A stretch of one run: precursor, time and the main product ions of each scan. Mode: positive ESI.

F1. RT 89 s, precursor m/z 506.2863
[105.0700, 3]
[365.2676, 100]
[367.1848, 3]
[453.2394, 3]
[489.2165, 2]
[506.2894, 73]

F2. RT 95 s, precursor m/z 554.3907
[104.1081, 2]
[184.0734, 14]
[478.3291, 8]
[496.3393, 100]
[554.3909, 13]

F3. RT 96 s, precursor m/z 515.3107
[86.0979, 2]
[104.1081, 8]
[136.9309, 1]
[162.9455, 4]
[184.0728, 1]
[192.9539, 1]
[240.0969, 2]
[242.9105, 1]
[290.9363, 1]
[295.2005, 1]
[296.0507, 1]
[313.2733, 5]
[316.9421, 1]
[329.6508, 1]
[330.2173, 1]
[359.1826, 1]
[419.1719, 1]
[419.1936, 1]
[419.2563, 1]
[431.1773, 5]
[434.2344, 1]
[475.2055, 1]
[478.2572, 1]
[478.2793, 1]
[478.3321, 13]
[485.7716, 7]
[486.2886, 1]
[515.3120, 100]

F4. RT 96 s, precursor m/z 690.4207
[104.1077, 12]
[184.0750, 6]
[203.0020, 3]
[262.0822, 12]
[398.1680, 2]
[419.2141, 3]
[459.2425, 15]
[478.2519, 3]
[479.2544, 2]
[496.3419, 4]
[507.3202, 3]
[518.3193, 25]
[526.3018, 83]
[526.6255, 2]
[526.8075, 33]
[534.2831, 6]
[549.3901, 5]
[577.1539, 14]
[577.1772, 4]
[607.1670, 5]
[630.3318, 5]
[631.3047, 8]
[633.2035, 6]
[636.2242, 10]
[670.2804, 5]
[672.3982, 3]
[672.4384, 5]
[690.4197, 100]

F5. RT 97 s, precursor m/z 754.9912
[104.1083, 9]
[184.0715, 10]
[330.0353, 3]
[367.1967, 4]
[459.2459, 21]
[478.3226, 12]
[478.3508, 3]
[479.3324, 8]
[496.3347, 100]
[497.3470, 13]
[518.3196, 99]
[519.3239, 23]
[599.4427, 3]
[695.4335, 4]
[701.3754, 3]
[754.9911, 90]

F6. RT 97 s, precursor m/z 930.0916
[104.1070, 4]
[386.0499, 2]
[459.2447, 32]
[476.2730, 14]
[477.2866, 4]
[496.3412, 8]
[518.2889, 12]
[518.3210, 100]
[519.3184, 10]
[602.3666, 7]
[757.3945, 26]
[765.5234, 15]
[765.9745, 98]
[766.0153, 10]
[766.4733, 54]
[775.4175, 5]
[829.4184, 15]
[870.5021, 4]
[870.5334, 5]
[924.5436, 4]
[924.5844, 5]
[930.1003, 83]

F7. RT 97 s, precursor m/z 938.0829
[104.1072, 6]
[459.2469, 16]
[459.2889, 2]
[518.3202, 74]
[519.3212, 10]
[534.2891, 2]
[688.2648, 3]
[773.9286, 2]
[773.9652, 9]
[774.4653, 9]
[845.3962, 9]
[881.4659, 4]
[920.5023, 3]
[926.5319, 9]
[927.5009, 2]
[938.0825, 100]

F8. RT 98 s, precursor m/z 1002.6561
[104.1066, 1]
[184.0721, 1]
[459.2443, 1]
[478.3264, 1]
[496.3407, 7]
[497.3373, 1]
[510.3557, 1]
[518.3173, 3]
[519.3231, 1]
[522.3491, 1]
[754.9926, 1]
[755.4904, 1]
[757.3879, 1]
[762.9633, 1]
[910.5474, 1]
[941.5068, 1]
[991.6630, 12]
[992.6397, 1]
[992.6725, 3]
[999.4332, 1]
[999.9546, 1]
[1002.6522, 100]

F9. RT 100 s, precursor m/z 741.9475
[104.1082, 4]
[184.0732, 10]
[478.3282, 8]
[496.3387, 100]
[497.3415, 13]
[515.3131, 6]
[741.9542, 24]

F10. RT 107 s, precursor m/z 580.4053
[104.1066, 2]
[184.0723, 52]
[439.3035, 5]
[504.3432, 6]
[522.3539, 100]

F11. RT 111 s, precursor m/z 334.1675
[194.0173, 3]
[195.0192, 3]
[260.0655, 4]
[299.2209, 4]
[317.1701, 4]
[317.2719, 2]
[334.1702, 100]

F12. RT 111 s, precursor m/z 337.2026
[55.0588, 3]
[59.0618, 10]
[81.0749, 3]
[89.0640, 3]
[93.0651, 9]
[95.0848, 6]
[100.1140, 3]
[119.0853, 3]
[124.9899, 8]
[151.0901, 2]
[151.0999, 13]
[152.9923, 2]
[170.9961, 3]
[185.0149, 7]
[199.0350, 4]
[213.0403, 4]
[216.9444, 7]
[216.9557, 11]
[221.0833, 4]
[225.0388, 6]
[254.1466, 18]
[279.0930, 13]
[302.2928, 3]
[302.3056, 3]
[319.1989, 100]
[319.2860, 22]
[320.2936, 82]
[320.3232, 5]

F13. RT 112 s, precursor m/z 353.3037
[67.0590, 5]
[69.0719, 4]
[71.0848, 2]
[81.0715, 8]
[93.0683, 2]
[95.0857, 7]
[107.0860, 2]
[109.1029, 8]
[121.1003, 4]
[123.1157, 4]
[135.1212, 3]
[149.1305, 2]
[161.1372, 3]
[205.1960, 2]
[209.1513, 3]
[232.9271, 3]
[233.1953, 3]
[252.1295, 3]
[254.2487, 5]
[293.1716, 3]
[293.2491, 3]
[301.2893, 7]
[307.2968, 7]
[317.2787, 5]
[319.2986, 10]
[335.2927, 100]
[336.3044, 7]
[336.3264, 54]

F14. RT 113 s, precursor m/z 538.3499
[86.0986, 2]
[125.0005, 2]
[184.0728, 37]
[240.0942, 2]
[282.2785, 1]
[339.2869, 2]
[379.1925, 2]
[397.2939, 18]
[435.1767, 2]
[478.1872, 25]
[478.2686, 2]
[480.3442, 62]
[497.2763, 2]
[520.3242, 2]
[538.3496, 100]

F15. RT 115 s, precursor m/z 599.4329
[59.0636, 4]
[88.1109, 2]
[104.1068, 7]
[143.1499, 5]
[184.0725, 26]
[185.0700, 5]
[282.2699, 12]
[300.2885, 15]
[311.2498, 4]
[319.1912, 70]
[407.7021, 7]
[433.1947, 12]
[434.2470, 6]
[436.2494, 12]
[451.1781, 4]
[476.2283, 12]
[482.3560, 15]
[492.3469, 8]
[493.3434, 6]
[510.3471, 3]
[511.3338, 3]
[511.3524, 15]
[511.3712, 7]
[512.3551, 27]
[512.3683, 20]
[539.2396, 18]
[539.3438, 5]
[599.4298, 100]

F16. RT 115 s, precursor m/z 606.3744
[124.9990, 1]
[184.0732, 19]
[282.2705, 2]
[300.2934, 1]
[364.2609, 1]
[465.3185, 7]
[466.2483, 2]
[483.2199, 1]
[503.2330, 1]
[518.2355, 1]
[530.3488, 1]
[532.3367, 2]
[546.2630, 1]
[547.2952, 1]
[548.2947, 1]
[548.3289, 1]
[548.3680, 14]
[588.2977, 1]
[604.4524, 2]
[606.3705, 100]

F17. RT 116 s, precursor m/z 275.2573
[57.0717, 8]
[71.0874, 3]
[71.9432, 9]
[89.0643, 10]
[98.9739, 37]
[113.9504, 98]
[131.9570, 12]
[154.9777, 100]
[155.9739, 18]
[162.9427, 9]
[174.0059, 40]
[191.0881, 20]
[215.0389, 34]
[233.0689, 5]
[256.9609, 60]
[275.2608, 71]

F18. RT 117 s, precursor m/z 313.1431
[88.1125, 4]
[91.0553, 73]
[149.0219, 100]
[183.0979, 6]
[205.0825, 30]
[271.9315, 7]
[313.1472, 86]

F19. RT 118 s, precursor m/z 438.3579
[99.0440, 3]
[155.0102, 4]
[239.1478, 3]
[266.2841, 100]
[284.2939, 57]
[364.2605, 11]
[395.2574, 3]
[420.2860, 52]
[421.3531, 3]
[438.3555, 35]

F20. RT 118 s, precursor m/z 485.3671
[104.1090, 4]
[105.1083, 3]
[106.1193, 3]
[125.0009, 3]
[132.1354, 1]
[133.0968, 4]
[184.0723, 2]
[186.0836, 5]
[425.1923, 4]
[468.3251, 1]
[485.3683, 100]

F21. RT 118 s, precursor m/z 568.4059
[104.1073, 2]
[184.0728, 11]
[492.3417, 6]
[510.3533, 100]
[568.4053, 13]

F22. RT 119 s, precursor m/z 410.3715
[59.0640, 25]
[88.1139, 2]
[132.1375, 1]
[149.0218, 1]
[149.0321, 1]
[183.1013, 1]
[205.1255, 1]
[309.2199, 2]
[311.1514, 4]
[369.2062, 6]
[369.2213, 2]
[393.2469, 5]
[393.2945, 5]
[393.3077, 1]
[410.3745, 100]

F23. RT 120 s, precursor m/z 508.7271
[88.1124, 7]
[124.9989, 5]
[184.0706, 29]
[367.2759, 100]

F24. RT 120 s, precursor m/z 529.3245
[86.0970, 1]
[104.1084, 8]
[118.9190, 1]
[162.9476, 3]
[181.0208, 1]
[184.0736, 2]
[240.1032, 1]
[242.9118, 1]
[286.9476, 1]
[304.9497, 1]
[309.1973, 2]
[316.9481, 2]
[327.2917, 3]
[344.2525, 1]
[366.1874, 1]
[433.2088, 2]
[433.2475, 1]
[433.2857, 1]
[445.1829, 1]
[445.1993, 4]
[446.2171, 3]
[489.2300, 3]
[492.2734, 2]
[492.3421, 9]
[492.3883, 1]
[493.3637, 4]
[499.7984, 6]
[529.3266, 100]

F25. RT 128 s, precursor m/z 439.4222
[59.0629, 12]
[88.1142, 26]
[239.1472, 16]
[240.1566, 14]
[250.1744, 15]
[266.2853, 7]
[267.2887, 42]
[284.2976, 7]
[285.2983, 16]
[295.1931, 7]
[296.2039, 6]
[319.1977, 17]
[323.2341, 6]
[335.1886, 27]
[352.3146, 9]
[361.2714, 8]
[376.3173, 100]
[377.2019, 6]
[378.1865, 6]
[379.1931, 14]
[379.2147, 21]
[379.2667, 8]
[380.3003, 8]
[381.1783, 12]
[421.2332, 7]
[421.2947, 36]
[421.3659, 12]
[422.3583, 28]

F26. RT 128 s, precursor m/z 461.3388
[59.0629, 31]
[184.0752, 3]
[279.2177, 3]
[280.2246, 9]
[281.2169, 60]
[299.1893, 4]
[300.1900, 15]
[323.2344, 8]
[340.2411, 3]
[340.2624, 3]
[340.9855, 4]
[341.2383, 30]
[341.2809, 9]
[359.2368, 6]
[376.3193, 6]
[399.2483, 4]
[401.1636, 4]
[401.2150, 10]
[401.2391, 8]
[401.2610, 7]
[401.2943, 18]
[401.3171, 23]
[401.3406, 17]
[403.2257, 3]
[403.2937, 3]
[418.2396, 7]
[425.3268, 4]
[461.3424, 100]

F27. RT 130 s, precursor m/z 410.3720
[59.0641, 29]
[88.1145, 4]
[132.1397, 3]
[185.0812, 1]
[195.1011, 1]
[197.1330, 1]
[214.1491, 3]
[239.0826, 1]
[241.0968, 2]
[284.1567, 2]
[295.1980, 5]
[309.1773, 1]
[310.1721, 2]
[311.1741, 2]
[323.2376, 6]
[324.2306, 4]
[336.2499, 3]
[336.2763, 1]
[369.1998, 4]
[369.2324, 1]
[369.2487, 4]
[375.2422, 2]
[392.2912, 1]
[393.2088, 3]
[393.2787, 3]
[393.3177, 3]
[393.3402, 3]
[410.3740, 100]

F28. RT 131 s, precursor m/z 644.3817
[133.0931, 1]
[184.0747, 4]
[341.3061, 3]
[341.3197, 1]
[415.2518, 2]
[439.3348, 1]
[459.2811, 7]
[461.3183, 4]
[461.3361, 7]
[487.2685, 2]
[487.2968, 2]
[503.3706, 10]
[524.1744, 2]
[546.3509, 7]
[546.3953, 2]
[560.3316, 4]
[583.2952, 3]
[584.2774, 17]
[584.3235, 4]
[585.3060, 10]
[585.3278, 3]
[585.3590, 3]
[601.3409, 3]
[608.2904, 1]
[608.3565, 2]
[609.4432, 1]
[627.4532, 2]
[644.3864, 100]

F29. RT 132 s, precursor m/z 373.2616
[67.0568, 5]
[83.0895, 4]
[95.0877, 6]
[107.0921, 7]
[109.0976, 5]
[137.1319, 4]
[148.1243, 5]
[149.1352, 4]
[151.1498, 5]
[162.1347, 4]
[164.1490, 4]
[176.1576, 5]
[180.1854, 7]
[245.2267, 5]
[246.2341, 34]
[263.2396, 13]
[264.2396, 55]
[282.2526, 7]
[283.2668, 4]
[284.2670, 44]
[294.2881, 5]
[295.1943, 100]
[313.1800, 6]
[338.2755, 67]
[338.3115, 22]
[355.2250, 18]
[356.1192, 9]
[356.2860, 42]

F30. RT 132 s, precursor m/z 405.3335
[59.0649, 1]
[119.0857, 1]
[157.0985, 1]
[161.1316, 2]
[269.2310, 1]
[285.2393, 5]
[313.2540, 4]
[322.2247, 1]
[345.1378, 1]
[345.2084, 33]
[387.2422, 1]
[387.3320, 2]
[405.3296, 100]

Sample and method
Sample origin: Mus musculus
Sample: enos background: +/+; health: diabetic; material: kidney; genotype: db/db
Project: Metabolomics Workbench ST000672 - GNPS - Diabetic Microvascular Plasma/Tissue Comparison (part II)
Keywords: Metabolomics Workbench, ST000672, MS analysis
